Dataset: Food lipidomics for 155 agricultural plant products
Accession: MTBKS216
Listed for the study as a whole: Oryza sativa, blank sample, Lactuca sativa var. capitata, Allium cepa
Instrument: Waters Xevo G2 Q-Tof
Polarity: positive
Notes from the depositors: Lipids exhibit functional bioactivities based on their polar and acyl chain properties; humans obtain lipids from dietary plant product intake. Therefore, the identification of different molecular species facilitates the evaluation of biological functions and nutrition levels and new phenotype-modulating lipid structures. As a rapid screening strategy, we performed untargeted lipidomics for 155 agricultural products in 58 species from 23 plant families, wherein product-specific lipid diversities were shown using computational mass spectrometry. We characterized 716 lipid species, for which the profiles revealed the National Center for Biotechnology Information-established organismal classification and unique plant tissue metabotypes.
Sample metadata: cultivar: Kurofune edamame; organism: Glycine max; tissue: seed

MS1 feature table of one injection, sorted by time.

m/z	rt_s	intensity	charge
714.509	701	7.8e2	-
897.773	701	1.2e3	-
894.742	701	9.9e2	-
207.160	701	6.7e2	-
171.104	701	6.0e2	-
102.094	701	5.6e2	-
251.186	701	2.0e3	-
171.150	701	1.2e3	-
227.130	701	9.6e2	-
205.089	701	8.3e2	-
229.144	701	7.3e2	-
393.288	701	6.6e2	-
898.781	702	2.0e3	-
420.319	702	1.5e3	1
262.165	702	1.0e3	-
183.103	702	1.0e3	-
237.147	703	7.6e2	-
129.102	703	1.3e3	-
183.106	703	7.9e2	-
690.507	703	5.5e2	-
279.155	703	1.9e3	-
164.961	703	9.8e2	-
207.159	703	6.8e2	-
1029.952	703	6.6e2	-
903.812	703	1.8e3	-
996.892	703	1.1e3	-
205.085	703	7.0e2	-
894.768	703	6.3e2	-
441.300	703	5.6e2	-
171.132	703	5.6e2	-
399.345	704	1.4e3	-
427.370	704	1.0e3	-
993.975	704	7.3e2	-
714.498	705	1.0e3	-
413.270	705	8.0e2	-
1017.949	705	5.7e2	-
873.783	705	7.6e2	-
1028.937	706	9.2e2	-
1005.939	706	7.4e2	1
904.821	706	9.7e2	-
1061.979	706	5.5e2	-
420.322	707	1.1e3	-
227.126	707	1.0e3	-
714.508	707	8.9e2	-
1011.839	707	6.7e2	-
211.096	707	6.3e2	-
1004.972	708	5.9e2	-
179.107	708	5.6e2	-
995.903	708	2.2e3	1
1032.972	708	1.9e3	-
193.143	708	1.0e3	-
1011.882	708	8.1e2	-
1107.014	708	7.2e2	-
993.949	709	2.0e3	1
894.750	709	7.0e2	-
1031.968	710	2.0e3	-
427.376	710	1.7e3	1
139.047	710	6.4e2	-
420.317	711	1.1e3	-
211.167	711	8.7e2	-
716.513	711	6.2e2	-
195.122	711	5.9e2	-
1061.993	711	5.5e2	-
371.318	712	7.3e2	-
155.105	712	7.2e2	-
1057.973	712	1.3e3	-
1022.912	712	1.3e3	-
874.792	712	9.2e2	-
897.766	712	7.4e2	-
1019.966	713	1.4e3	-
1037.885	713	9.6e2	-
900.828	713	6.9e2	-
1030.975	713	5.6e2	-
903.817	714	1.3e3	-
211.133	714	7.7e2	-
346.278	714	5.8e2	-
169.088	714	8.6e2	-
1038.873	714	5.9e2	-
1057.987	715	1.5e3	1
103.112	715	1.4e3	-
894.734	715	5.6e2	-
128.105	715	5.5e2	-
1021.913	716	1.6e3	-
876.796	717	1.1e3	-
900.795	717	2.2e3	-
899.771	717	1.2e3	-
874.760	717	1.2e3	-
1037.898	717	6.9e2	-
251.184	718	1.9e3	-
1058.003	718	7.5e2	1
171.135	718	6.7e2	-
237.174	718	5.6e2	-
896.763	718	1.5e3	-
199.167	718	7.3e2	-
898.782	719	1.9e3	-
207.154	719	1.0e3	-
899.801	719	9.6e2	-
309.226	719	6.8e2	-
213.112	719	5.8e2	-
193.145	719	1.0e3	-
874.796	719	1.0e3	-
237.169	719	5.5e2	-
169.085	719	9.7e2	-
239.128	719	7.5e2	-
877.794	719	6.5e2	-
211.130	719	5.9e2	-
338.342	719	5.6e2	-
151.097	719	7.9e2	-
371.313	719	6.9e2	-
209.119	719	6.0e2	-
130.159	719	5.9e2	-
195.123	720	1.1e3	-
450.335	720	9.8e2	-
190.957	720	1.3e3	-
449.341	720	8.0e2	-
420.322	720	1.6e3	-
427.374	721	2.0e3	-
1058.967	721	8.1e2	-
207.157	721	7.3e2	-
199.171	721	7.0e2	-
205.087	721	5.8e2	-
123.934	721	5.8e2	-
444.402	721	1.1e3	-
171.149	721	1.0e3	-
900.786	721	1.7e3	-
188.959	721	1.4e3	-
876.794	721	1.1e3	-
877.811	721	7.8e2	-
182.192	721	6.5e2	-
187.098	721	5.5e2	-
167.103	722	6.1e2	-
309.226	722	5.5e2	-
229.201	722	7.4e2	-
313.269	722	6.6e2	-
399.338	722	1.2e3	-
714.501	722	1.2e3	-
449.333	722	8.7e2	-
690.507	722	5.9e2	1
896.757	722	2.1e3	-
899.785	722	1.4e3	-
895.753	722	1.1e3	-
904.822	722	1.0e3	-
875.782	722	7.7e2	-
870.754	722	5.8e2	-
227.129	723	1.0e3	-
371.317	723	8.2e2	-
171.145	723	1.2e3	-
157.086	723	5.7e2	-
1042.967	724	9.1e2	1
155.107	724	8.8e2	-
199.168	724	1.1e3	-
193.146	724	1.1e3	-
267.163	724	5.4e2	-
185.116	724	6.0e2	-
255.162	724	5.4e2	-
269.173	724	5.4e2	-
444.400	725	8.9e2	-
237.166	725	6.3e2	-
896.767	725	1.6e3	-
873.775	725	9.3e2	-
1016.942	725	8.5e2	-
338.344	725	6.9e2	-
211.132	725	6.2e2	-
111.092	725	8.1e2	-
164.956	725	6.4e2	-
899.786	725	1.2e3	-
169.087	725	1.1e3	-
227.128	726	1.1e3	-
872.771	726	9.5e2	-
875.787	726	7.6e2	-
894.753	726	7.8e2	-
227.123	726	7.4e2	-
211.134	726	8.2e2	-
902.815	726	1.6e3	-
371.308	726	1.2e3	-
260.150	726	6.4e2	-
393.283	727	9.0e2	-
229.141	727	6.0e2	-
690.508	727	6.9e2	-
209.117	727	5.7e2	-
399.345	727	1.2e3	-
171.099	727	9.0e2	-
1005.972	727	8.3e2	-
895.760	727	5.5e2	-
1196.135	727	1.2e3	-
719.455	727	5.7e2	-
903.812	728	1.4e3	-
449.338	728	8.6e2	-
114.091	728	6.0e2	-
898.770	728	1.3e3	-
181.122	728	6.4e2	-
251.185	728	1.9e3	-
876.816	728	1.4e3	-
896.751	728	9.5e2	-
193.142	728	9.5e2	-
129.103	729	1.7e3	-
413.267	729	6.2e2	-
293.197	729	6.1e2	-
420.331	729	1.4e3	-
896.780	729	1.1e3	-
872.764	729	9.4e2	-
111.092	729	6.6e2	-
428.379	729	5.6e2	-
137.094	730	8.1e2	-
848.766	730	6.5e2	-
444.406	730	6.4e2	-
328.257	730	6.3e2	-
872.794	730	6.2e2	-
245.133	730	5.5e2	-
151.096	730	1.3e3	-
901.789	730	9.1e2	-
237.166	730	8.3e2	-
123.081	730	8.2e2	-
874.775	730	1.4e3	-
714.512	730	8.1e2	-
117.090	730	6.0e2	-
213.113	730	5.9e2	-
267.159	730	9.6e2	-
209.119	730	7.9e2	-
904.834	731	7.3e2	-
309.226	731	6.3e2	-
188.957	731	1.0e3	-
199.167	731	5.9e2	-
139.047	731	5.4e2	-
1004.963	731	1.6e3	-
205.082	731	8.9e2	-
217.106	731	6.9e2	-
449.333	731	1.0e3	-
875.785	731	6.2e2	-
850.777	731	5.7e2	-
183.100	732	9.3e2	-
714.504	732	8.3e2	-
872.755	732	7.9e2	-
139.042	732	5.5e2	-
169.086	732	1.3e3	-
1005.956	732	9.6e2	-
901.800	733	1.2e3	-
872.766	733	9.1e2	-
444.400	733	7.1e2	-
227.132	733	8.4e2	-
399.349	733	1.4e3	-
894.752	733	7.9e2	-
171.150	734	9.5e2	-
477.360	734	5.5e2	-
193.143	734	9.4e2	-
117.092	734	8.6e2	-
427.390	734	7.0e2	-
171.133	734	6.8e2	-
183.102	734	5.6e2	-
251.185	734	1.8e3	-
441.300	735	6.0e2	-
185.116	735	6.0e2	-
428.383	735	5.6e2	-
899.794	735	1.8e3	-
897.784	735	1.1e3	-
874.778	735	9.2e2	-
872.780	735	7.9e2	-
156.114	735	6.8e2	-
309.221	735	5.4e2	-
413.263	736	7.5e2	-
449.332	736	6.4e2	-
714.497	736	6.2e2	-
427.377	736	2.2e3	-
444.392	736	7.0e2	-
1031.956	736	6.5e2	-
444.406	736	7.2e2	-
207.158	736	5.6e2	-
269.139	736	5.5e2	-
171.104	736	6.6e2	-
902.816	737	2.1e3	-
898.786	737	2.1e3	-
897.767	737	1.4e3	-
255.159	737	7.0e2	-
904.838	737	6.5e2	-
225.108	737	7.7e2	-
155.110	737	6.6e2	-
894.747	737	6.0e2	-
149.927	737	1.5e3	-
205.087	737	7.9e2	-
114.090	737	6.5e2	-
338.338	737	6.3e2	-
898.799	738	1.2e3	-
371.312	738	1.1e3	-
211.132	738	7.9e2	-
195.125	738	7.2e2	-
241.144	738	5.4e2	-
141.092	738	6.4e2	-
905.847	739	6.5e2	-
251.182	739	1.7e3	-
441.289	739	8.7e2	-
111.094	739	8.4e2	-
901.799	739	1.6e3	-
195.121	739	9.1e2	-
213.148	739	7.3e2	-
903.816	740	1.5e3	-
872.761	740	1.5e3	1
188.957	740	1.2e3	-
193.144	740	1.1e3	-
848.755	740	7.0e2	-
279.159	740	2.2e3	-
267.154	740	6.2e2	-
450.355	740	6.0e2	-
211.092	740	5.5e2	-
902.835	740	1.0e3	-
229.141	741	6.3e2	-
190.957	741	1.9e3	-
183.099	741	7.6e2	-
139.075	741	6.6e2	-
904.844	741	1.3e3	-
371.310	742	1.2e3	-
714.507	742	9.2e2	-
169.087	742	8.7e2	-
413.266	742	8.5e2	-
903.806	742	7.1e2	-
205.078	742	8.2e2	-
449.341	742	8.0e2	-
125.930	742	6.5e2	-
244.152	742	5.5e2	-
171.099	742	7.4e2	-
237.175	742	6.6e2	-
428.383	742	6.1e2	-
195.125	743	8.6e2	-
226.180	743	5.9e2	-
444.404	743	9.5e2	-
517.301	743	9.4e2	-
896.755	743	9.1e2	-
902.808	743	2.3e3	1
874.786	743	2.2e3	-
279.160	743	2.0e3	-
872.772	743	1.5e3	-
850.780	743	8.0e2	-
894.753	743	7.4e2	-
399.342	744	1.6e3	-
171.148	744	1.2e3	-
151.097	744	8.8e2	-
371.316	744	8.5e2	-
903.838	744	1.5e3	-
199.173	744	7.7e2	-
199.098	745	5.6e2	-
139.043	745	5.6e2	-
251.187	745	1.8e3	-
450.352	745	6.9e2	-
213.150	745	6.5e2	-
114.091	745	5.8e2	-
901.799	745	1.9e3	-
193.146	745	1.1e3	-
714.507	746	1.1e3	-
183.102	746	9.2e2	-
205.084	746	8.4e2	-
117.092	746	6.9e2	-
269.249	746	6.9e2	-
207.162	746	1.1e3	-
293.197	746	5.6e2	-
237.167	746	5.4e2	-
690.501	747	5.4e2	-
872.762	747	1.0e3	-
899.776	747	8.5e2	-
267.147	747	8.2e2	-
223.130	747	6.0e2	-
900.796	747	2.1e3	-
896.764	747	1.7e3	-
873.770	747	1.3e3	-
876.794	747	1.2e3	1
279.158	748	2.2e3	-
169.084	748	1.1e3	-
904.831	748	6.1e2	-
427.378	748	1.9e3	-
188.959	748	1.3e3	-
449.333	748	7.5e2	-
177.137	748	6.2e2	-
171.149	748	1.1e3	-
167.107	748	7.2e2	-
872.740	748	6.7e2	-
102.093	748	6.6e2	-
1020.997	748	6.3e2	-
130.156	748	6.0e2	-
420.322	749	1.0e3	-
897.758	749	1.4e3	-
229.147	749	6.4e2	-
1019.965	750	1.2e3	-
399.350	750	1.2e3	-
205.088	750	5.8e2	-
338.341	750	5.7e2	-
155.109	750	5.6e2	-
413.265	750	7.9e2	-
211.134	750	7.2e2	-
271.223	750	6.0e2	-
195.125	750	6.0e2	-
900.800	750	1.8e3	-
251.185	750	1.7e3	-
171.139	750	5.6e2	-
185.121	750	5.4e2	-
897.769	751	9.1e2	-
171.099	751	5.7e2	-
193.144	751	1.5e3	-
714.498	751	9.3e2	-
877.791	752	1.0e3	-
201.115	752	5.5e2	-
111.092	752	7.5e2	-
714.514	752	7.4e2	1
